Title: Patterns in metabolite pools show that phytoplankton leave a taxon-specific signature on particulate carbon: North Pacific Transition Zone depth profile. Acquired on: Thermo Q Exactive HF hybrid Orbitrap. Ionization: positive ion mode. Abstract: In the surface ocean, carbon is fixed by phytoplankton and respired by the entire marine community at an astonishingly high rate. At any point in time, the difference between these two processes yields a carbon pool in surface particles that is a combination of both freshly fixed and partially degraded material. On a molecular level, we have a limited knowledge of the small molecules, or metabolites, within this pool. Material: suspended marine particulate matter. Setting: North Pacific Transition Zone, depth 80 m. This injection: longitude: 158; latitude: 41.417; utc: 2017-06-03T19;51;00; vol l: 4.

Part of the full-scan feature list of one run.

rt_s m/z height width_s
6 74.061 1.1e6 4
6 231.116 1.1e6 3
6 82.066 7.8e5 3
6 60.045 7.4e5 3
6 95.050 4.2e5 5
6 141.000 3.8e5 5
7 84.081 2.0e7 3
7 214.090 1.5e7 3
7 124.087 1.4e7 3
7 179.093 1.4e7 3
7 84.056 1.2e7 3
7 85.040 5.2e6 3
7 126.066 4.0e6 3
7 98.072 3.5e6 3
7 99.056 3.3e6 4
7 112.051 1.7e6 4
7 80.050 1.5e6 4
7 137.082 1.4e6 4
7 68.050 1.1e6 4
7 81.045 1.1e6 3
7 158.027 1.1e6 4
7 113.071 1.1e6 4
7 71.061 9.9e5 3
7 140.082 7.5e5 4
7 161.082 7.1e5 6
7 118.065 6.2e5 5
7 82.053 5.9e5 4
7 167.093 5.6e5 3
7 115.076 4.1e5 4
7 107.061 3.4e5 5
7 72.045 3.1e5 4
7 138.066 3.1e5 3
7 202.109 3.1e5 6
7 100.040 3.0e5 4
7 136.022 2.6e5 4
8 74.097 3.1e7 3
8 88.076 1.6e6 44
8 111.092 1.3e6 4
8 72.081 9.7e5 6
8 99.092 7.9e5 4
8 100.112 3.4e5 5
12 98.072 1.9e7 4
12 124.087 1.4e7 4
12 85.077 1.4e7 4
12 122.071 6.8e6 4
12 101.071 6.0e6 4
12 103.087 4.1e6 4
12 179.093 3.8e6 4
12 140.082 2.5e6 4
12 102.092 2.0e6 4
12 110.072 1.9e6 4
12 137.082 1.7e6 4
12 97.076 1.7e6 4
12 142.098 1.3e6 4
12 111.092 1.2e6 4
12 126.103 1.2e6 4
12 151.098 8.6e5 4
12 73.077 8.5e5 6
12 87.056 8.0e5 4
12 87.092 7.3e5 4
12 139.098 6.8e5 4
12 167.093 6.7e5 4
12 114.066 6.2e5 4
12 111.080 6.0e5 4
12 136.087 5.8e5 4
12 117.066 5.2e5 4
12 112.051 5.1e5 4
12 115.050 4.9e5 4
12 149.082 4.9e5 4
12 163.098 4.8e5 4
12 99.092 4.8e5 4
12 115.087 4.5e5 4
12 84.056 4.5e5 4
12 138.103 4.3e5 4
12 100.051 4.1e5 4
12 90.055 3.8e5 5
12 75.056 3.6e5 4
12 70.066 3.2e5 28
12 153.077 3.2e5 4
12 96.056 3.1e5 4
12 164.093 3.0e5 6
12 144.077 2.7e5 4
17 94.066 6.9e5 24
63 110.072 4.2e5 13
101 391.285 4.3e5 7
103 228.196 4.2e5 6
103 149.023 2.8e5 18
104 217.107 5.0e5 6
104 288.290 4.5e5 13
109 171.149 2.7e5 303
111 172.133 3.9e5 7
112 99.092 3.4e5 6
115 388.254 5.6e5 5
117 244.191 7.5e5 6
117 226.180 7.3e5 6
118 344.228 8.9e5 6
119 300.201 8.6e5 6
120 283.175 3.5e5 6
122 385.110 4.1e5 7
124 239.149 1.0e6 6
